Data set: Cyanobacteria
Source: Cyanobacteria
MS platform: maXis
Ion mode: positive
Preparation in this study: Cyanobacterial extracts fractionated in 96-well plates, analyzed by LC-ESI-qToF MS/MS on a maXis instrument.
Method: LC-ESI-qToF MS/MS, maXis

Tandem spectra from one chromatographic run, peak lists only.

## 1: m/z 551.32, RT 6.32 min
High: 551.35
Low: 112.05	136.08	154.06	156.07	171.06	186.09	199.09	200.11	215.09	247.10	277.96	278.38	288.92	297.11	300.91	304.48	317.21	336.84	340.87	346.57	365.37	375.26	398.21	399.25	414.37	419.17	426.24	467.14	470.83	473.32	485.88	511.32	517.64	530.02	540.49

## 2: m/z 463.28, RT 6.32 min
High: 463.30
Low: 55.25	120.38	134.10	156.07	171.06	195.06	203.15	207.02	218.07	219.11	221.05	221.09	227.10	234.50	243.11	258.90	270.97	307.20	346.26	354.88	374.30	377.19	378.19	385.18	385.69	400.26	419.17	437.18	444.03	461.30	463.20

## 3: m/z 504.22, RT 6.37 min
High: 504.25
Low: 54.40	123.04	133.09	133.10	149.08	150.09	162.10	163.11	164.11	166.09	169.87	171.07	184.90	188.06	192.10	197.98	214.01	227.13	231.07	259.12	325.17	381.19	385.78	399.30	408.24	431.16	434.23	435.23	443.16	448.31	478.29	492.70	499.21	501.24	501.35

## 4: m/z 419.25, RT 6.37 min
High: 419.28
Low: 109.07	135.08	149.03	171.06	179.09	186.93	193.60	262.93	265.40	280.88	289.14	293.13	349.08	349.87	359.17	360.29	360.84	361.19	362.15	365.89	417.26	419.08	419.18

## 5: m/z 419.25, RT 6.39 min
High: 419.28
Mid: 419.18
Low: 58.83	127.11	152.85	171.06	173.08	189.18	198.07	214.92	229.08	243.01	248.90	251.10	259.91	291.16	300.92	314.16	328.96	335.22	341.89	347.40	350.90	351.15	353.21	357.23	360.21	364.81	365.03	378.09	394.28	395.10	399.97	407.16	412.26	417.15

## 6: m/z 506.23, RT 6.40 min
High: 504.25	506.26
Mid: 89.29	107.08	124.03	136.11	164.11	183.22	192.10	238.23	245.47	269.09	345.21	434.26	459.30
Low: 91.05	155.06	163.10	165.11	184.10	206.40	272.08	306.66	317.16	371.15	373.28	376.26	380.18	395.22	409.85	419.11	422.14	426.14	448.30	466.27	503.48

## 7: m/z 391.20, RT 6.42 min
High: 391.23
Low: 50.47	53.65	54.69	88.30	107.97	126.84	141.08	145.00	149.03	161.01	167.03	167.63	172.04	200.08	204.16	243.97	273.18	287.19	289.64	302.20	305.00	306.37	313.21	315.14	322.70	328.26	331.23	333.08	341.59	357.18	357.21	358.17	363.68	388.33	389.24

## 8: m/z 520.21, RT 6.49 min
High: 520.24
Mid: 517.37
Low: 188.02	249.91	254.77	265.12	277.10	322.76	334.19	341.19	371.14	376.26	393.10	401.21	415.91	435.22	451.50	451.99	454.83	455.29	455.63	459.20	459.79	479.17	480.49	482.85	486.15	498.48	498.98	499.50	505.31	507.07	507.48	507.50	518.39	520.33

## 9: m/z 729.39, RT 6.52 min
High: 375.25
Mid: 226.95	376.26	727.46	729.43
Low: 74.00	147.49	156.51	158.96	159.07	177.09	227.00	242.93	248.49	274.16	275.16	277.08	302.14	336.21	337.18	352.26	354.21	360.84	365.20	371.15	396.11	404.78	450.82	479.33	485.80	491.93	573.21	613.85	659.74	666.45	725.20

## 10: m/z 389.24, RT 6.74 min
High: 389.27
Low: 116.60	149.02	158.64	160.92	167.03	173.10	191.14	222.12	234.09	245.77	248.02	255.10	261.08	274.44	275.04	278.22	293.12	316.92	328.19	342.22	346.35	349.00	352.21	353.18	358.18	359.22	361.96	363.12	366.65	368.42	368.85	386.36	387.25	387.30	389.37

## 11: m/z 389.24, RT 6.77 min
High: 389.27
Low: 88.35	93.09	166.09	184.17	190.33	206.55	234.09	241.17	261.20	263.18	275.10	275.99	277.23	285.15	330.27	337.91	367.30	371.28	386.28	387.24

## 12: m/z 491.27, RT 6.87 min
High: 491.30
Low: 57.63	137.10	169.05	170.60	176.94	198.09	220.17	232.02	240.93	241.10	247.61	258.24	288.93	293.17	307.17	309.99	313.17	315.17	356.91	390.02	399.34	405.16	409.22	419.21	420.47	421.11	437.17	437.20	442.19	442.99	472.26	477.26	488.35	489.30	489.34

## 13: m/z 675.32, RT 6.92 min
High: 349.18
Mid: 350.18
Low: 50.85	97.10	136.98	175.03	181.03	181.13	188.15	226.95	322.91	329.22	330.26	349.75	351.19	351.25	360.68	373.38	389.27	391.11	396.11	400.27	429.15	456.34	482.31	507.78	525.27	527.13	572.10	589.13	589.79	613.02	643.35	675.28

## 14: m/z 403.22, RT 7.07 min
High: 403.25
Low: 135.65	139.04	148.01	149.02	161.08	197.04	235.10	246.10	283.27	302.24	303.25	304.24	311.21	317.21	334.22	337.45	401.27	403.13

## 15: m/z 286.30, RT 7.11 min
High: 286.31
Mid: 284.33
Low: 74.81	77.97	78.10	86.11	90.52	90.98	91.58	92.61	93.06	96.32	97.10	99.12	105.01	107.09	111.12	115.12	127.14	158.58	183.51	193.19	196.83	202.13	217.37	220.93	241.25	245.08	247.72	258.90	268.31	270.69	270.90	273.83	283.81	286.19

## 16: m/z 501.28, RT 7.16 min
High: 501.31
Low: 152.95	158.02	158.97	186.22	198.11	216.12	226.95	230.94	259.17	288.11	297.00	320.56	333.26	353.22	366.90	373.89	374.24	376.14	388.29	415.21	425.21	426.21	427.19	431.12	433.19	457.19	457.81	458.17	459.17	459.27	461.70	463.19	471.21	484.34	499.34

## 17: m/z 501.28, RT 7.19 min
High: 501.31
Low: 148.13	226.95	238.26	243.11	263.13	288.92	304.90	337.12	343.27	362.92	365.09	383.17	385.85	389.16	400.17	401.22	409.20	413.88	416.74	419.82	431.19	433.29	434.90	444.17	452.35	454.15	456.21	457.88	459.19	481.29	498.49	499.28	501.07	501.18	501.38

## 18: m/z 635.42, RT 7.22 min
High: 337.21	355.22	635.45
Mid: 305.18	323.19	338.21	341.20
Low: 136.80	179.29	225.42	259.16	298.15	305.48	306.18	307.19	310.66	312.18	317.59	321.24	322.10	324.19	325.19	327.19	335.21	337.03	339.20	343.22	346.71	356.22	358.23	373.22	405.26	438.28	455.30	470.31	635.29

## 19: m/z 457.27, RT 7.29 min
High: 457.29
Low: 53.99	97.06	159.07	163.08	170.88	240.17	241.23	242.16	277.18	288.12	323.19	337.19	343.22	344.23	345.24	347.21	356.75	379.16	395.26	398.24	401.06	401.26	405.69	411.18	411.83	414.27	421.28	422.71	422.82	425.33	433.25	437.27	438.35	455.32	457.65

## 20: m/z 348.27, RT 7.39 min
High: 348.29
Low: 80.31	129.95	135.53	142.16	147.13	149.03	157.69	159.94	167.98	177.16	183.36	209.20	210.18	216.02	228.56	239.60	249.12	251.55	255.22	262.18	270.28	271.31	273.30	273.42	277.16	282.91	288.80	289.27	307.27	328.05	331.28	335.30	348.10	348.19	348.43

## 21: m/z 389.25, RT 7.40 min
High: 262.18
Mid: 242.21	243.22	389.27
Low: 80.38	82.39	102.75	107.08	108.04	127.33	198.18	199.17	200.18	214.18	221.18	233.17	234.64	236.17	261.18	263.18	266.17	269.35	272.67	287.03	290.21	306.88	310.20	314.99	317.46	327.18	342.20	347.24	349.27	372.30	374.30	389.21

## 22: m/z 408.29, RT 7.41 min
High: 408.31
Low: 46.05	130.96	142.26	146.13	149.02	167.02	175.06	185.61	198.19	207.16	208.57	214.18	215.18	215.20	217.08	220.50	242.21	243.22	254.01	254.74	254.99	279.16	299.61	326.60	339.21	343.22	347.19	371.17	373.17	381.32	389.21	405.12	405.29	406.73	408.19

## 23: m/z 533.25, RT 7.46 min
High: 533.28
Mid: 531.38
Low: 47.94	99.05	151.14	163.08	186.14	188.07	195.07	226.07	231.08	277.25	299.18	317.21	343.17	345.19	347.19	357.69	358.23	367.10	385.25	389.11	405.67	419.20	443.12	443.21	449.17	457.26	464.12	490.53	526.93	530.52	531.48	531.52	533.09	533.41

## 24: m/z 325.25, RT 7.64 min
High: 325.27
Mid: 325.22
Low: 77.61	84.98	107.08	109.86	113.06	115.93	149.13	164.11	171.18	175.74	187.98	216.90	221.11	235.20	244.36	247.05	251.27	259.64	260.76	262.34	264.20	272.27	278.18	281.88	285.28	286.06	286.31	289.40	295.06	295.23	296.96	303.45	305.21	323.25

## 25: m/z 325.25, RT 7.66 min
High: 325.27
Mid: 325.22
Low: 90.61	111.08	125.06	134.54	147.12	153.08	155.11	161.24	171.18	171.20	182.91	195.18	197.14	211.03	235.21	241.93	243.88	249.18	252.27	254.87	263.21	265.93	286.31	286.93	294.29	301.11	306.17	307.26	323.15	323.22	323.23	323.24	323.35	324.91

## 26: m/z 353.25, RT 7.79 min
High: 353.27
Low: 123.12	142.15	149.13	175.15	209.15	218.91	220.94	223.16	239.20	244.77	249.25	263.20	269.91	277.22	288.92	300.91	309.54	314.30	319.22	324.04	325.72	327.16	331.30	335.30	337.24	338.35	342.14	351.14	351.20	351.29	352.99	353.31

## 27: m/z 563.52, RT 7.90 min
High: 282.28
Mid: 283.28
Low: 111.08	111.12	121.10	128.10	135.11	149.13	152.16	158.96	163.15	167.15	170.16	177.12	212.20	223.21	223.24	223.31	225.08	226.95	247.24	259.57	265.25	281.29	282.33	282.90	288.92	340.25	352.20	374.29	379.18	417.19	480.14	527.34	535.21	548.15

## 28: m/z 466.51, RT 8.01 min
High: 466.53
Low: 56.04	128.95	187.42	242.29	281.83	282.91	351.90	353.27	353.31	367.15	378.03	426.22	442.20	456.80	464.28	466.35	466.59

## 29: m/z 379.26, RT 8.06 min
High: 379.28
Mid: 304.26
Low: 83.17	84.19	101.00	107.94	114.09	119.09	129.07	145.95	149.59	185.13	192.13	203.18	223.93	229.93	245.12	282.78	288.93	299.15	305.27	310.66	311.15	331.37	337.00	339.22	356.74	357.18	361.10	364.25	367.68	375.67	376.25	376.31	377.27	377.32

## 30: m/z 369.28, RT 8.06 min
High: 327.23	369.30
Mid: 328.23	345.24
Low: 78.34	117.11	129.33	135.04	239.87	256.34	304.25	327.31	327.40	329.11	329.25	339.32	344.52	346.24	346.27	347.26	365.74	367.16	367.23	369.38

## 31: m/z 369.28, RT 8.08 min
High: 369.30
Mid: 327.23	328.23
Low: 101.38	141.09	170.02	176.03	180.06	193.13	205.19	206.00	207.98	220.94	235.09	253.15	253.88	254.94	259.67	281.15	282.42	299.19	300.96	301.21	304.25	310.19	311.69	314.01	326.20	336.30	345.24	346.24	349.81	351.27	352.36	367.33	369.37

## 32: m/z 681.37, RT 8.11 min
High: 681.41
Low: 109.10	149.09	158.96	164.08	175.11	200.96	233.94	261.16	275.18	288.92	316.18	318.87	326.17	343.14	353.28	372.17	379.27	449.34	467.29	548.84	550.79	593.78	594.81	616.74	621.39	622.38	642.02	651.04	652.47	664.41	670.33	678.39	678.43	679.27	679.46

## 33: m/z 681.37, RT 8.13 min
High: 681.41
Low: 132.99	135.08	179.10	196.12	201.16	217.13	225.12	226.95	234.16	253.20	292.89	326.18	351.26	358.97	372.22	388.86	451.22	453.29	467.28	468.29	510.29	511.30	512.29	528.32	547.31	603.38	604.39	621.40	677.44	677.69	678.40	679.41	681.26	681.56	681.73

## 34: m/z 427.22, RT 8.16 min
High: 427.25
Mid: 226.95	288.92	301.14	425.29
Low: 143.09	151.14	160.32	166.18	169.13	171.01	189.02	197.08	205.11	220.94	266.18	293.63	302.14	311.28	318.33	327.24	328.23	344.87	356.92	357.15	367.25	382.32	382.83	382.86	384.29	406.65	422.23	425.13	425.36	427.05	427.31

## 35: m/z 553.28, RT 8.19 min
High: 553.31
Low: 141.36	144.93	173.06	190.03	207.17	215.07	237.47	248.07	252.16	289.91	301.15	303.12	310.16	319.15	321.14	347.91	369.23	425.64	431.28	432.28	434.56	454.87	455.20	480.45	481.22	495.30	506.42	525.82	527.99	534.41	536.52	543.69	551.10	551.46	553.40

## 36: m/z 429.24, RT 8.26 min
High: 429.26
Mid: 226.95	427.25	427.30
Low: 136.98	158.96	160.99	173.12	175.95	179.09	206.30	211.03	216.15	290.88	292.93	299.19	299.26	301.13	316.86	317.13	327.23	329.18	333.28	346.24	350.15	364.16	365.11	365.20	381.00	381.27	382.84	384.88	402.12	405.17	426.29	429.16

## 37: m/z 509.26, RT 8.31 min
High: 509.28
Low: 137.10	158.96	176.04	211.15	214.18	216.07	216.11	220.93	226.95	232.63	243.17	252.17	284.22	288.92	290.90	294.95	301.18	302.96	308.89	311.26	340.20	341.16	342.17	345.13	358.89	364.04	371.16	376.94	397.27	439.15	447.96	465.50	466.20	474.30	493.39

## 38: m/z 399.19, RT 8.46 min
High: 399.21
Low: 47.72	70.93	141.96	185.02	187.88	227.09	233.19	236.06	242.40	243.07	243.16	261.08	262.93	269.16	272.13	286.31	299.23	316.17	317.25	322.13	330.27	332.95	347.14	351.86	354.27	355.25	357.15	364.36	365.14	375.22	378.22	396.28	397.36	399.32	399.34

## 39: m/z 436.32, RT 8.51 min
High: 436.34
Mid: 270.24
Low: 109.07	124.11	130.43	151.10	158.96	171.18	188.02	211.38	219.77	226.18	226.22	242.21	247.12	250.64	271.24	281.87	290.75	293.37	329.77	339.29	340.29	353.25	354.38	369.23	381.20	399.72	401.07	401.30	416.91	419.15	431.31	433.79	434.33	436.24

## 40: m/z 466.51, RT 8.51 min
High: 466.53
Low: 172.12	180.09	227.19	239.79	240.88	242.29	248.96	262.92	269.23	275.89	330.90	335.29	373.79	374.22	375.85	393.86	423.24	424.17	451.35	463.26	463.33	463.44	463.79	463.99	464.19	464.28	466.25	466.38
